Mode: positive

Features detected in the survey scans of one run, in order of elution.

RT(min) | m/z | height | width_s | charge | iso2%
6.98 | 186.962 | 4.5e1 | 4 | - | -
6.98 | 599.305 | 7.1e1 | 5 | - | -
6.98 | 273.183 | 2.7e1 | 4 | - | -
6.99 | 557.165 | 7.1e1 | 5 | 1 | -
6.99 | 621.289 | 2.2e1 | 4 | - | -
7.01 | 877.250 | 2.4e1 | 4 | - | -
7.02 | 519.120 | 3.3e1 | 4 | - | -
7.03 | 186.957 | 3.5e1 | 7 | - | -
7.03 | 112.016 | 2.7e1 | 44 | - | -
7.04 | 839.234 | 2.3e1 | 6 | - | -
7.05 | 861.232 | 2.6e1 | 3 | - | -
7.06 | 111.018 | 7.1e1 | 79 | - | -
7.06 | 330.075 | 6.4e1 | 5 | - | -
7.06 | 426.024 | 2.8e1 | 6 | - | -
7.06 | 601.324 | 2.3e1 | 6 | - | -
7.07 | 717.065 | 2.2e1 | 4 | - | -
7.08 | 111.981 | 2.3e1 | 6 | - | -
7.09 | 549.138 | 5.4e1 | 3 | - | -
7.10 | 643.274 | 5.1e1 | 5 | 1 | -
7.11 | 646.294 | 8.8e1 | 7 | - | -
7.12 | 838.277 | 7.5e1 | 5 | - | -
7.12 | 1151.327 | 4.2e1 | 3 | 1 | -
7.12 | 529.160 | 3.8e1 | 5 | - | -
7.12 | 661.282 | 2.9e1 | 7 | - | -
7.13 | 713.213 | 4.5e1 | 2 | - | -
7.13 | 647.287 | 3.2e1 | 5 | - | -
7.14 | 764.306 | 2.1e1 | 5 | - | -
7.15 | 487.342 | 9.2e1 | 5 | 1 | -
7.15 | 681.418 | 9.0e1 | 6 | - | -
7.15 | 621.434 | 8.3e1 | 4 | - | -
7.15 | 585.417 | 8.3e1 | 5 | 1 | -
7.15 | 213.149 | 8.2e1 | 4 | - | -
7.15 | 365.140 | 6.9e1 | 3 | - | -
7.15 | 311.223 | 6.3e1 | 5 | - | -
7.15 | 346.261 | 6.1e1 | 6 | - | -
7.15 | 692.357 | 4.6e1 | 5 | 1 | -
7.15 | 719.372 | 4.1e1 | 4 | 1 | -
7.15 | 387.148 | 4.0e1 | 6 | - | -
7.15 | 706.371 | 3.7e1 | 4 | 1 | -
7.15 | 908.290 | 3.4e1 | 3 | - | -
7.15 | 1038.575 | 2.4e1 | 3 | - | -
7.15 | 657.451 | 2.2e1 | 4 | - | -
7.15 | 523.360 | 2.1e1 | 4 | - | -
7.15 | 301.072 | 8.9e1 | 5 | - | -
7.15 | 177.130 | 7.6e1 | 6 | 1 | -
7.15 | 159.118 | 7.3e1 | 5 | - | -
7.15 | 235.170 | 7.2e1 | 7 | - | -
7.15 | 695.398 | 6.7e1 | 5 | - | -
7.15 | 1091.506 | 5.5e1 | 4 | - | -
7.15 | 133.101 | 5.3e1 | 5 | - | -
7.15 | 135.115 | 4.1e1 | 4 | - | -
7.15 | 171.106 | 3.7e1 | 5 | - | -
7.15 | 696.416 | 2.5e1 | 3 | - | -
7.16 | 709.372 | 5.9e1 | 3 | - | -
7.16 | 307.087 | 5.4e1 | 9 | - | -
7.16 | 267.069 | 4.5e1 | 6 | - | -
7.16 | 239.182 | 3.3e1 | 5 | - | -
7.17 | 557.166 | 9.0e1 | 5 | - | -
7.17 | 374.288 | 7.2e1 | 6 | 1 | -
7.17 | 167.145 | 3.8e1 | 6 | - | -
7.18 | 360.277 | 4.4e1 | 3 | - | -
7.19 | 258.195 | 2.3e1 | 4 | - | -
7.20 | 135.119 | 3.1e1 | 3 | - | -
7.22 | 693.282 | 3.1e1 | 3 | - | -
7.25 | 186.957 | 2.7e1 | 3 | - | -
7.27 | 659.144 | 9.2e1 | 6 | 1 | -
7.27 | 843.234 | 4.0e1 | 4 | - | -
7.29 | 141.961 | 4.4e1 | 22 | - | -
7.33 | 807.331 | 5.2e1 | 5 | - | -
7.33 | 983.383 | 4.2e1 | 5 | - | -
7.33 | 111.985 | 2.3e1 | 5 | - | -
7.36 | 645.287 | 5.8e1 | 4 | 1 | 18
7.37 | 798.328 | 3.4e1 | 7 | 2 | -
7.39 | 799.328 | 2.2e1 | 5 | - | -
7.41 | 128.955 | 4.3e1 | 4 | - | -
7.41 | 401.174 | 3.7e1 | 4 | - | -
7.48 | 186.957 | 3.8e1 | 15 | - | -
7.50 | 238.066 | 3.8e1 | 5 | - | -
7.50 | 283.067 | 3.1e1 | 6 | - | -
7.51 | 147.117 | 8.5e1 | 5 | - | -
7.51 | 285.063 | 3.5e1 | 3 | - | -
7.51 | 111.981 | 2.1e1 | 7 | - | -
7.52 | 510.197 | 2.9e1 | 4 | - | -
7.53 | 555.145 | 2.9e1 | 3 | - | -
7.53 | 211.137 | 2.4e1 | 7 | - | -
7.55 | 525.139 | 3.4e1 | 4 | - | -
7.55 | 843.235 | 3.2e1 | 11 | - | -
7.56 | 613.297 | 4.9e1 | 6 | - | -
7.57 | 1097.568 | 6.2e1 | 5 | - | -
7.57 | 713.405 | 6.2e1 | 6 | - | -
7.57 | 167.143 | 4.3e1 | 6 | - | -
7.58 | 159.117 | 8.8e1 | 4 | - | -
7.58 | 712.407 | 8.1e1 | 3 | - | -
7.58 | 607.457 | 6.5e1 | 4 | - | -
7.58 | 135.118 | 6.0e1 | 9 | - | -
7.58 | 362.290 | 5.6e1 | 7 | - | -
7.58 | 699.431 | 5.2e1 | 5 | - | -
7.58 | 1098.558 | 5.2e1 | 6 | - | -
7.58 | 151.114 | 4.5e1 | 6 | - | -
7.58 | 1044.643 | 4.1e1 | 5 | - | -
7.58 | 426.173 | 3.4e1 | 8 | - | -
7.58 | 710.411 | 3.1e1 | 3 | - | -
7.58 | 700.444 | 2.8e1 | 4 | - | -
7.58 | 150.139 | 2.2e1 | 4 | - | -
7.58 | 125.095 | 2.2e1 | 4 | - | -
7.59 | 133.100 | 6.5e1 | 8 | - | -
7.59 | 376.308 | 5.8e1 | 5 | - | -
7.59 | 348.273 | 5.6e1 | 6 | - | -
7.59 | 171.103 | 4.7e1 | 6 | - | -
7.59 | 589.447 | 3.0e1 | 5 | - | -
7.59 | 723.388 | 2.9e1 | 4 | - | -
7.59 | 597.305 | 2.3e1 | 4 | - | -
7.59 | 178.134 | 2.3e1 | 4 | - | -
7.59 | 851.534 | 2.1e1 | 5 | - | -
7.60 | 1099.572 | 2.7e1 | 5 | - | -
7.61 | 366.150 | 9.3e1 | 6 | - | -
7.61 | 367.148 | 3.4e1 | 4 | - | -
7.67 | 105.069 | 2.2e1 | 5 | - | -
7.67 | 427.188 | 2.1e1 | 5 | - | -
7.68 | 271.082 | 7.6e1 | 4 | - | -
7.68 | 121.102 | 3.5e1 | 6 | - | -
7.69 | 749.305 | 2.4e1 | 6 | - | -
7.70 | 485.243 | 8.5e1 | 4 | - | -
7.70 | 237.147 | 7.0e1 | 6 | - | -
7.70 | 119.086 | 4.6e1 | 6 | - | -
7.70 | 137.134 | 4.3e1 | 7 | - | -
7.70 | 752.318 | 2.3e1 | 4 | - | -
7.70 | 198.161 | 2.3e1 | 3 | - | -
7.70 | 270.084 | 2.9e1 | 3 | - | -
7.76 | 645.304 | 2.3e1 | 3 | - | -
7.81 | 110.019 | 2.7e1 | 9 | - | -
7.81 | 111.986 | 2.3e1 | 8 | - | -
7.86 | 141.961 | 4.1e1 | 16 | - | -
7.90 | 680.273 | 2.9e1 | 5 | - | -
7.92 | 505.286 | 3.5e1 | 4 | - | -
7.92 | 660.315 | 2.4e1 | 8 | - | -
7.93 | 257.225 | 5.3e1 | 5 | - | -
7.93 | 640.250 | 2.9e1 | 6 | - | -
7.93 | 609.321 | 2.2e1 | 5 | - | -
7.93 | 682.279 | 2.1e1 | 5 | - | -
7.94 | 301.255 | 9.2e1 | 8 | - | -
7.94 | 283.244 | 5.0e1 | 5 | - | -
7.94 | 487.287 | 2.7e1 | 5 | - | -
7.95 | 531.297 | 9.0e1 | 5 | 1 | -
7.96 | 636.239 | 3.8e1 | 5 | - | -
7.96 | 605.294 | 3.3e1 | 3 | - | -
7.96 | 505.274 | 2.1e1 | 3 | - | -
7.97 | 485.284 | 2.3e1 | 4 | - | -
7.97 | 547.289 | 3.5e1 | 7 | 1 | -
8.04 | 894.288 | 2.1e1 | 4 | - | -
8.05 | 301.251 | 3.1e1 | 5 | - | -
8.06 | 880.293 | 5.6e1 | 6 | 1 | -
8.06 | 505.228 | 2.3e1 | 2 | - | -
8.08 | 908.320 | 2.4e1 | 3 | - | -
8.09 | 110.020 | 2.1e1 | 4 | - | -
8.12 | 149.025 | 2.7e1 | 5 | - | -
8.15 | 130.967 | 6.6e1 | 79 | - | -
8.16 | 186.959 | 3.8e1 | 14 | - | -
8.18 | 717.303 | 8.6e1 | 7 | 2 | -
8.19 | 645.289 | 4.8e1 | 7 | 1 | -
8.22 | 141.960 | 3.7e1 | 20 | - | -
8.22 | 139.988 | 2.1e1 | 9 | - | -
8.24 | 113.965 | 6.5e1 | 93 | - | -
8.27 | 111.982 | 2.5e1 | 6 | - | -
8.32 | 141.963 | 3.4e1 | 4 | - | -
8.36 | 181.122 | 4.4e1 | 4 | - | -
8.47 | 141.959 | 4.0e1 | 14 | - | -
8.48 | 291.194 | 2.2e1 | 5 | - | -
8.50 | 265.106 | 4.2e1 | 5 | - | -
8.51 | 115.966 | 2.1e1 | 15 | - | -
8.55 | 111.985 | 2.2e1 | 6 | - | -
8.57 | 186.955 | 4.4e1 | 5 | - | -
8.60 | 128.950 | 4.6e1 | 8 | - | -
8.62 | 186.960 | 3.8e1 | 3 | - | -
8.65 | 265.105 | 4.9e1 | 6 | - | -
8.73 | 100.507 | 2.6e1 | 8 | - | -
8.74 | 110.018 | 2.8e1 | 28 | - | -
8.80 | 288.287 | 2.2e1 | 4 | - | -
8.81 | 141.961 | 4.3e1 | 24 | - | -
8.83 | 128.953 | 5.3e1 | 65 | - | -
8.86 | 277.180 | 2.3e1 | 6 | - | -
8.90 | 275.203 | 4.9e1 | 8 | - | -
8.90 | 186.956 | 3.7e1 | 4 | - | -
8.92 | 113.963 | 5.5e1 | 8 | - | -
8.95 | 186.962 | 4.4e1 | 5 | - | -
8.95 | 288.288 | 2.6e1 | 3 | - | -
8.97 | 111.984 | 2.1e1 | 19 | - | -
8.99 | 130.969 | 4.2e1 | 4 | - | -
9.00 | 115.965 | 2.1e1 | 10 | - | -
9.08 | 411.162 | 3.3e1 | 3 | - | -
9.09 | 487.106 | 4.7e1 | 3 | - | -
9.09 | 489.106 | 2.7e1 | 5 | - | -
9.09 | 440.092 | 2.1e1 | 2 | - | -
9.10 | 369.167 | 5.3e1 | 4 | 1 | -
9.10 | 489.234 | 4.5e1 | 6 | - | -
9.10 | 147.063 | 3.3e1 | 8 | - | -
9.11 | 488.256 | 4.1e1 | 5 | - | -
9.11 | 827.276 | 3.8e1 | 5 | - | -
9.11 | 321.042 | 2.1e1 | 5 | - | -
9.12 | 486.100 | 5.1e1 | 5 | - | -
9.13 | 389.187 | 9.3e1 | 8 | - | -
9.17 | 258.250 | 3.2e1 | 3 | - | -
9.17 | 644.410 | 2.4e1 | 4 | - | -
9.22 | 186.960 | 3.9e1 | 14 | - | -
9.23 | 110.018 | 2.9e1 | 52 | - | -
9.24 | 130.969 | 4.2e1 | 3 | - | -
9.25 | 111.984 | 2.2e1 | 3 | - | -
9.27 | 141.959 | 3.8e1 | 8 | - | -
9.28 | 139.989 | 2.5e1 | 7 | - | -
9.29 | 409.157 | 2.4e1 | 3 | - | -
9.30 | 113.966 | 4.7e1 | 5 | - | -
9.32 | 130.967 | 4.3e1 | 10 | - | -
9.32 | 275.202 | 2.6e1 | 4 | - | -
9.34 | 141.962 | 3.7e1 | 9 | - | -
9.37 | 186.955 | 4.0e1 | 6 | - | -
9.39 | 130.969 | 3.9e1 | 13 | - | -
9.39 | 288.291 | 3.6e1 | 7 | - | -
9.40 | 141.959 | 4.3e1 | 16 | - | -
9.48 | 139.988 | 2.3e1 | 21 | - | -
9.49 | 316.282 | 3.9e1 | 7 | 1 | -
9.56 | 333.205 | 2.5e1 | 6 | - | -
9.59 | 130.966 | 3.6e1 | 3 | - | -
9.61 | 113.964 | 5.9e1 | 97 | - | -
9.67 | 128.953 | 4.3e1 | 15 | - | -
9.72 | 275.196 | 2.8e1 | 6 | - | -
9.73 | 130.969 | 3.5e1 | 9 | - | -
9.73 | 111.983 | 2.4e1 | 10 | - | -
9.74 | 141.964 | 4.2e1 | 6 | - | -
9.75 | 186.957 | 3.3e1 | 5 | - | -
9.75 | 333.199 | 2.6e1 | 6 | - | -
9.75 | 115.963 | 2.1e1 | 6 | - | -
9.77 | 275.199 | 2.7e1 | 8 | - | -
9.77 | 953.486 | 2.6e1 | 10 | - | -
9.78 | 1179.623 | 5.1e1 | 5 | - | -
9.78 | 1191.624 | 3.9e1 | 8 | - | -
9.78 | 1179.882 | 3.1e1 | 6 | 1 | -
9.78 | 1179.380 | 5.1e1 | 7 | - | -
9.78 | 953.292 | 3.8e1 | 8 | - | -
9.78 | 943.492 | 2.4e1 | 8 | 1 | -
9.79 | 1191.373 | 3.8e1 | 7 | 2 | -
9.79 | 953.101 | 2.5e1 | 7 | - | -
9.80 | 1179.124 | 4.3e1 | 8 | 2 | -
9.80 | 943.904 | 3.7e1 | 5 | - | -
9.80 | 953.505 | 3.4e1 | 7 | - | -
9.80 | 1191.133 | 2.5e1 | 5 | - | -
9.80 | 944.303 | 2.2e1 | 5 | - | -
9.80 | 1183.105 | 2.1e1 | 4 | - | -
9.81 | 953.693 | 2.9e1 | 6 | - | -
9.82 | 333.204 | 2.4e1 | 6 | - | -
9.83 | 130.967 | 4.2e1 | 7 | - | -
9.83 | 115.966 | 2.5e1 | 19 | - | -
9.84 | 100.508 | 2.3e1 | 9 | - | -
9.86 | 183.081 | 8.0e1 | 6 | 1 | -
9.87 | 186.961 | 3.7e1 | 12 | - | -
9.88 | 139.991 | 2.4e1 | 5 | - | -
9.93 | 141.959 | 3.5e1 | 18 | - | -
9.97 | 141.964 | 4.2e1 | 6 | - | -
10.03 | 139.988 | 2.8e1 | 9 | - | -
10.05 | 130.969 | 4.6e1 | 17 | - | -
10.07 | 415.212 | 9.4e1 | 7 | 1 | -
10.08 | 446.255 | 5.6e1 | 7 | - | -
10.08 | 437.190 | 3.9e1 | 7 | - | -
10.09 | 437.197 | 4.4e1 | 5 | - | -
10.09 | 115.964 | 2.4e1 | 27 | - | -
10.10 | 128.954 | 3.8e1 | 17 | - | -
10.10 | 111.983 | 2.6e1 | 5 | - | -
10.10 | 130.965 | 2.5e1 | 4 | - | -
10.13 | 154.993 | 2.2e1 | 11 | - | -
10.14 | 141.960 | 3.7e1 | 10 | - | -
10.17 | 139.988 | 2.7e1 | 4 | - | -
10.20 | 191.178 | 2.2e1 | 6 | - | -
10.22 | 360.311 | 6.5e1 | 7 | - | -
10.22 | 338.245 | 3.8e1 | 3 | - | -
10.23 | 130.966 | 3.7e1 | 8 | - | -
10.25 | 135.116 | 3.0e1 | 7 | - | -
10.26 | 1032.526 | 2.9e1 | 6 | - | -
10.27 | 360.312 | 8.7e1 | 5 | - | -
10.27 | 346.296 | 6.9e1 | 14 | 1 | -
10.27 | 186.959 | 3.0e1 | 7 | - | -
10.28 | 135.119 | 3.3e1 | 10 | - | -
10.28 | 297.239 | 2.7e1 | 5 | - | -
10.29 | 1032.547 | 2.7e1 | 5 | - | -
10.30 | 568.237 | 2.5e1 | 4 | - | -
10.31 | 568.232 | 3.0e1 | 3 | - | -
10.31 | 406.181 | 2.5e1 | 3 | - | -
10.32 | 368.144 | 7.7e1 | 7 | 2 | -
10.32 | 733.290 | 6.0e1 | 8 | - | -
10.32 | 707.823 | 3.0e1 | 3 | - | -
10.32 | 1408.648 | 2.9e1 | 5 | - | -
10.32 | 730.784 | 2.6e1 | 6 | - | -
10.32 | 358.158 | 2.5e1 | 7 | - | -
10.33 | 262.229 | 5.3e1 | 6 | - | -
10.33 | 1406.647 | 5.3e1 | 5 | - | -
10.33 | 575.258 | 3.0e1 | 4 | - | -
10.33 | 1381.222 | 2.6e1 | 4 | - | -
10.33 | 741.283 | 2.2e1 | 5 | - | -
10.33 | 269.171 | 2.1e1 | 4 | - | -
10.33 | 243.212 | 8.0e1 | 7 | - | -
10.33 | 732.293 | 6.7e1 | 8 | - | -
10.33 | 708.406 | 5.4e1 | 4 | - | -
10.33 | 779.304 | 3.1e1 | 6 | - | -
10.33 | 722.423 | 3.0e1 | 5 | - | -
10.33 | 309.207 | 3.0e1 | 7 | - | -
10.33 | 1380.684 | 2.5e1 | 4 | 1 | -
10.33 | 1372.800 | 2.2e1 | 2 | - | -
10.33 | 731.775 | 2.1e1 | 3 | - | -
10.34 | 569.238 | 5.4e1 | 8 | 1 | -
10.34 | 1370.761 | 5.2e1 | 5 | - | -
10.34 | 366.644 | 3.8e1 | 3 | - | -
10.34 | 1335.742 | 3.1e1 | 3 | - | -
10.34 | 1381.705 | 3.1e1 | 3 | 1 | 52
10.34 | 735.287 | 2.7e1 | 4 | 1 | -
10.34 | 1353.740 | 2.5e1 | 6 | 1 | -
10.34 | 821.429 | 2.4e1 | 4 | - | -
10.35 | 571.243 | 6.3e1 | 5 | - | -
10.35 | 673.303 | 6.2e1 | 6 | 1 | -
10.35 | 1042.524 | 5.1e1 | 2 | 2 | -
10.35 | 615.298 | 3.7e1 | 7 | - | -
10.35 | 722.439 | 3.4e1 | 6 | - | -
10.35 | 593.251 | 3.1e1 | 6 | - | -
10.35 | 365.645 | 2.3e1 | 7 | - | -
10.35 | 703.829 | 2.3e1 | 6 | - | -
10.35 | 839.441 | 2.1e1 | 5 | - | -
10.36 | 229.146 | 2.4e1 | 8 | - | -
10.37 | 568.228 | 2.9e1 | 3 | - | -
10.37 | 279.231 | 2.6e1 | 7 | - | -
10.38 | 381.259 | 6.1e1 | 10 | - | -
10.38 | 404.337 | 5.5e1 | 7 | - | -
10.40 | 128.953 | 3.3e1 | 13 | - | -
10.40 | 139.988 | 3.0e1 | 13 | - | -
10.41 | 390.320 | 4.7e1 | 10 | - | -
10.42 | 141.963 | 4.1e1 | 10 | - | -
10.42 | 130.968 | 3.2e1 | 8 | - | -
10.43 | 336.266 | 2.6e1 | 5 | - | -
10.44 | 100.508 | 2.3e1 | 16 | - | -
10.47 | 139.991 | 2.9e1 | 13 | - | -
10.48 | 498.260 | 2.5e1 | 7 | - | -
10.49 | 492.271 | 8.9e1 | 7 | 1 | -
10.49 | 540.306 | 8.8e1 | 7 | - | -
10.49 | 412.207 | 3.5e1 | 4 | - | -
10.50 | 111.983 | 2.4e1 | 4 | - | -
10.52 | 492.277 | 7.5e1 | 5 | 1 | -
10.52 | 452.239 | 6.0e1 | 7 | - | -
10.52 | 141.960 | 3.1e1 | 16 | - | -
10.53 | 541.317 | 2.2e1 | 2 | - | -
10.54 | 521.272 | 8.5e1 | 3 | - | -
10.54 | 569.229 | 2.2e1 | 3 | - | -
10.58 | 355.276 | 4.0e1 | 7 | - | -
10.58 | 309.206 | 2.9e1 | 4 | - | -
10.60 | 659.367 | 8.8e1 | 6 | - | -
10.60 | 1043.523 | 3.7e1 | 3 | 1 | 54
10.60 | 367.145 | 9.2e1 | 6 | - | -
10.60 | 704.332 | 8.9e1 | 3 | 2 | -
10.60 | 595.282 | 7.4e1 | 4 | - | -
10.60 | 1375.715 | 6.6e1 | 4 | - | -
10.60 | 707.324 | 4.1e1 | 5 | - | -
10.60 | 366.142 | 3.4e1 | 8 | 2 | -
10.60 | 569.236 | 3.0e1 | 6 | - | -
10.60 | 1042.518 | 2.2e1 | 4 | - | -
10.60 | 286.117 | 2.2e1 | 7 | - | -
10.61 | 497.310 | 9.2e1 | 6 | - | -
10.61 | 673.302 | 5.8e1 | 7 | 1 | -
10.61 | 677.375 | 5.3e1 | 8 | - | -
10.61 | 243.211 | 4.7e1 | 6 | 1 | -
10.61 | 633.279 | 4.1e1 | 4 | - | -
10.61 | 1353.753 | 2.8e1 | 5 | - | -
10.61 | 293.213 | 2.5e1 | 6 | - | -
10.61 | 664.272 | 2.3e1 | 6 | - | -
10.62 | 706.327 | 8.9e1 | 4 | 2 | -
10.62 | 515.319 | 7.6e1 | 6 | - | -
10.62 | 368.141 | 5.1e1 | 7 | - | -
10.62 | 733.292 | 4.6e1 | 8 | - | -
10.62 | 660.366 | 3.7e1 | 6 | - | -
10.62 | 366.149 | 3.1e1 | 5 | 2 | -
10.62 | 715.332 | 3.0e1 | 5 | - | -
10.62 | 1044.022 | 2.8e1 | 5 | 2 | -
10.62 | 578.284 | 2.4e1 | 4 | - | -
10.62 | 728.295 | 2.1e1 | 8 | - | -
10.63 | 702.359 | 4.4e1 | 5 | - | -
10.63 | 367.648 | 4.0e1 | 6 | - | -
10.64 | 139.989 | 2.3e1 | 3 | - | -
10.65 | 468.307 | 6.6e1 | 4 | - | -
10.65 | 596.294 | 2.6e1 | 9 | - | -
10.66 | 617.263 | 5.3e1 | 3 | - | -
10.66 | 304.296 | 2.5e1 | 6 | - | -
10.67 | 595.288 | 9.3e1 | 6 | - | -
10.67 | 577.274 | 5.4e1 | 6 | - | -
10.70 | 478.294 | 3.0e1 | 5 | - | -
10.74 | 540.301 | 4.4e1 | 4 | - | -
10.74 | 412.211 | 2.6e1 | 5 | - | -
10.75 | 492.268 | 5.9e1 | 7 | 1 | -
10.75 | 130.968 | 2.7e1 | 6 | - | -
10.76 | 113.963 | 4.8e1 | 6 | - | -
10.76 | 494.323 | 2.2e1 | 5 | - | -
10.79 | 128.952 | 2.9e1 | 18 | - | -
10.79 | 110.017 | 2.8e1 | 16 | - | -
10.80 | 115.966 | 2.4e1 | 24 | - | -
10.81 | 130.964 | 2.3e1 | 5 | - | -
10.82 | 110.019 | 3.4e1 | 13 | - | -
10.82 | 139.989 | 2.9e1 | 10 | - | -
